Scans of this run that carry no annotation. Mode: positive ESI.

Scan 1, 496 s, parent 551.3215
[295.195:1];
[313.205:1];
[393.192:1];
[421.183:2];
[437.188:1];
[449.253:10];
[450.254:2];
[451.270:6];
[452.270:2];
[477.249:11];
[478.253:3];
[479.251:1];
[493.245:2];
[495.259:4];
[496.264:1];
[549.306:8];
[549.378:2];
[551.321:100]

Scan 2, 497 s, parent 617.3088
[125.991:7];
[186.965:4];
[259.035:9];
[267.940:5];
[269.138:8];
[269.938:8];
[287.947:7];
[289.943:10];
[290.930:4];
[309.955:4];
[315.098:8];
[331.954:17];
[336.949:4];
[351.961:8];
[352.948:4];
[353.958:7];
[389.172:10];
[391.978:5];
[393.973:24];
[413.975:19];
[415.974:13];
[455.990:23];
[457.988:9];
[475.999:21];
[477.991:46];
[540.007:99];
[551.322:11];
[558.020:32];
[561.245:4];
[612.919:5];
[613.419:13];
[613.919:100];
[614.423:48];
[614.919:9];
[615.410:7];
[617.308:29]

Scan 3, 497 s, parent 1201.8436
[1199.808:1];
[1201.844:100]

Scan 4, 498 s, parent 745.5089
[337.103:5];
[743.407:6];
[743.495:9];
[743.935:5];
[745.510:100]

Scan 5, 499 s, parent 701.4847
[403.251:1];
[699.414:2];
[699.480:1];
[701.484:100]

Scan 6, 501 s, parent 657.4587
[654.400:1];
[654.488:1];
[655.436:2];
[657.458:100]

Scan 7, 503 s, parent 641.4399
[305.155:2];
[638.435:2];
[639.443:4];
[641.437:100]

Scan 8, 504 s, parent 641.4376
[135.112:1];
[153.005:1];
[171.105:1];
[283.263:1];
[337.110:1];
[515.318:1];
[639.453:2];
[641.436:100]

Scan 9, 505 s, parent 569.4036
[567.370:7];
[567.859:3];
[569.404:100]

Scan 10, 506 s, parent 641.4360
[305.160:1];
[639.453:1];
[641.437:100]

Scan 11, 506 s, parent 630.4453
[81.031:12];
[99.080:6];
[117.091:60];
[157.101:7];
[157.121:12];
[175.133:38];
[186.125:7];
[233.175:12];
[255.154:11];
[273.167:12];
[313.198:15];
[331.208:21];
[371.244:22];
[387.238:7];
[389.252:73];
[390.254:23];
[391.256:8];
[429.283:18];
[445.275:9];
[447.293:100];
[448.298:28];
[487.327:8];
[503.326:14];
[505.335:60];
[506.341:14];
[507.341:6];
[545.364:7];
[561.361:10];
[563.379:43];
[564.381:11];
[603.406:10];
[619.406:7];
[621.418:38];
[622.427:12];
[627.449:9];
[628.613:10]

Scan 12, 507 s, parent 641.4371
[641.437:100]

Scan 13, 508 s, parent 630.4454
[81.031:9];
[99.080:10];
[115.074:10];
[117.091:62];
[157.103:20];
[175.133:38];
[186.124:6];
[197.113:8];
[233.176:20];
[255.157:7];
[291.217:7];
[313.200:23];
[314.205:6];
[329.195:5];
[331.211:42];
[332.211:7];
[371.242:17];
[372.245:6];
[387.238:10];
[389.252:97];
[390.254:20];
[429.284:16];
[445.278:7];
[446.280:5];
[447.295:100];
[448.299:24];
[487.325:10];
[503.320:13];
[505.336:61];
[506.341:19];
[561.363:10];
[563.378:46];
[564.380:15];
[619.404:7];
[621.420:39];
[622.422:14]

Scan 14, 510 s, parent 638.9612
[117.091:84];
[157.121:32];
[175.133:34];
[255.158:34];
[283.262:38];
[331.209:53];
[389.253:100];
[447.299:93];
[505.339:58];
[563.376:35];
[621.419:70];
[635.407:37];
[635.464:59];
[637.356:36];
[637.423:83]

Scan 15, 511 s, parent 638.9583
[117.092:49];
[233.175:33];
[331.210:53];
[447.295:37];
[505.344:47];
[563.370:29];
[635.435:56];
[636.420:29];
[636.487:28];
[637.439:100]

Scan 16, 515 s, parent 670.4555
[667.438:4];
[668.443:2];
[668.490:3];
[668.520:3];
[670.458:100]

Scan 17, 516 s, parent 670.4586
[667.445:3];
[668.496:1];
[670.458:100]

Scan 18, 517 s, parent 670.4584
[667.084:1];
[667.440:1];
[667.510:1];
[668.463:1];
[670.459:100]

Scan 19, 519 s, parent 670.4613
[670.461:100]

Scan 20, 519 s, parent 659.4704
[81.031:9];
[99.080:15];
[101.095:7];
[115.076:15];
[117.092:54];
[157.107:14];
[157.121:16];
[175.134:56];
[186.124:13];
[233.177:29];
[255.159:12];
[305.157:7];
[313.199:27];
[314.202:7];
[331.212:47];
[371.243:16];
[387.237:8];
[389.254:100];
[390.261:14];
[429.287:12];
[445.281:14];
[447.296:82];
[448.300:25];
[487.327:9];
[503.325:12];
[505.338:92];
[506.343:22];
[561.366:19];
[563.380:68];
[564.386:19];
[603.413:7];
[619.405:11];
[621.422:44];
[622.424:18];
[657.488:19];
[659.474:9]

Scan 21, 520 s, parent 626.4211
[393.972:3];
[394.977:2];
[477.004:2];
[478.990:4];
[540.014:2];
[541.013:10];
[542.017:3];
[559.021:4];
[622.033:5];
[623.037:100];
[624.041:27];
[626.415:29]

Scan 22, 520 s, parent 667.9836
[117.093:48];
[186.131:32];
[233.174:34];
[313.201:44];
[331.213:37];
[389.254:94];
[429.283:33];
[447.300:62];
[505.337:96];
[621.413:53];
[664.473:48];
[665.264:31];
[665.428:36];
[665.496:100];
[666.444:34]

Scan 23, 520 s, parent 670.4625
[670.462:100]

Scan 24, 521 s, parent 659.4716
[81.031:15];
[99.080:15];
[115.076:10];
[117.091:68];
[118.095:5];
[157.105:16];
[157.121:12];
[175.135:42];
[186.125:8];
[197.116:5];
[233.176:22];
[255.158:13];
[313.201:26];
[314.203:7];
[331.213:34];
[371.245:18];
[387.241:7];
[389.253:95];
[390.258:17];
[429.286:9];
[445.280:11];
[447.298:100];
[448.301:25];
[487.326:12];
[503.322:11];
[504.326:6];
[505.339:85];
[506.344:20];
[545.372:9];
[561.366:13];
[563.383:66];
[564.387:19];
[619.409:11];
[621.426:37];
[622.426:13];
[657.490:6]

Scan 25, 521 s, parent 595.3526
[163.077:1];
[409.149:1];
[465.218:2];
[466.219:2];
[493.293:1];
[537.279:1];
[539.288:13];
[540.292:4];
[541.300:1];
[592.382:1];
[593.336:3];
[593.401:2];
[595.352:100]

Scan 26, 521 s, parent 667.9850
[117.090:45];
[157.105:35];
[175.133:41];
[331.212:35];
[371.240:31];
[389.254:82];
[407.207:66];
[447.294:84];
[505.338:80];
[563.383:37];
[665.457:56];
[665.497:100];
[666.440:32]

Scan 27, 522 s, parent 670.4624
[407.210:1];
[670.463:100]

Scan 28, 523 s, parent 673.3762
[670.463:100];
[670.965:81];
[671.466:35]

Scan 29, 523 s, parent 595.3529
[337.117:5];
[463.206:6];
[481.206:5];
[537.275:28];
[538.273:14];
[592.399:6];
[593.333:100];
[593.411:9];
[593.714:5];
[595.349:21]

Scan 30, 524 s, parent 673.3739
[670.462:100];
[670.963:82];
[671.464:35];
[673.374:3]

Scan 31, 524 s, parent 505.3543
[184.888:5];
[223.124:4];
[249.110:4];
[503.352:8];
[505.354:100]

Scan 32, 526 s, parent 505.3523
[184.889:6];
[223.138:4];
[437.347:7];
[438.341:5];
[461.334:13];
[503.322:4];
[505.353:100]

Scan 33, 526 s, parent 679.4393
[115.074:10];
[337.107:77];
[338.111:12];
[365.137:100];
[366.141:26];
[483.355:11];
[623.353:16];
[676.456:10];
[677.441:33]

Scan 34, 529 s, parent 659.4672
[115.075:6];
[116.081:4];
[117.090:6];
[173.118:4];
[175.132:4];
[186.125:7];
[305.153:6];
[313.194:3];
[331.208:8];
[387.239:7];
[389.250:13];
[447.295:10];
[503.317:4];
[505.339:11];
[620.401:4];
[621.415:6];
[632.924:4];
[655.937:21];
[656.432:17];
[656.930:5];
[657.418:4];
[657.489:28];
[659.472:100]

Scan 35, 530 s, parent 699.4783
[697.480:1];
[699.478:100]

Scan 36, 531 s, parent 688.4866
[81.030:10];
[99.079:13];
[117.091:60];
[157.105:11];
[157.122:19];
[175.132:49];
[186.123:18];
[215.145:9];
[233.174:26];
[255.158:13];
[291.218:10];
[313.199:24];
[329.191:11];
[331.210:29];
[332.210:14];
[371.241:25];
[372.243:9];
[389.253:99];
[390.259:15];
[429.285:16];
[447.293:100];
[448.298:20];
[487.323:11];
[503.324:18];
[505.334:82];
[506.343:29];
[561.366:9];
[563.377:68];
[564.379:27];
[619.404:12];
[621.416:46];
[622.427:23];
[679.465:49];
[680.467:20];
[685.458:15];
[686.464:10]

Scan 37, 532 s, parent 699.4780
[699.478:100]

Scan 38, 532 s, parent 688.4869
[81.031:11];
[99.080:17];
[115.075:16];
[117.090:67];
[157.104:23];
[157.121:22];
[175.132:51];
[186.123:19];
[197.114:9];
[233.173:25];
[255.157:10];
[313.200:31];
[314.202:6];
[331.209:27];
[371.241:20];
[387.233:9];
[389.251:90];
[390.256:22];
[445.276:12];
[447.294:100];
[448.297:32];
[503.320:21];
[504.323:6];
[505.339:74];
[506.337:24];
[545.360:10];
[561.361:9];
[563.376:72];
[564.381:18];
[619.404:12];
[621.420:48];
[622.428:20];
[661.458:9];
[677.440:10];
[679.460:32];
[680.459:11]

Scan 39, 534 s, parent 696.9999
[117.090:56];
[175.130:29];
[211.097:30];
[233.177:29];
[337.103:26];
[389.253:41];
[447.293:100];
[505.338:75];
[563.379:87];
[621.418:46];
[679.459:31];
[693.460:92];
[694.461:61];
[695.423:30];
[695.466:43]

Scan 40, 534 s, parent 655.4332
[337.099:4];
[338.108:4];
[632.430:4];
[632.938:2];
[633.436:3];
[652.465:2];
[653.472:3];
[655.434:100]

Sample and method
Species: Homo sapiens
Acquired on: maXis
Material: rectal swab
Method: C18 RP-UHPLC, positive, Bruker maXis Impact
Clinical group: pregnant
Treatment: after probiotic supplement
Title: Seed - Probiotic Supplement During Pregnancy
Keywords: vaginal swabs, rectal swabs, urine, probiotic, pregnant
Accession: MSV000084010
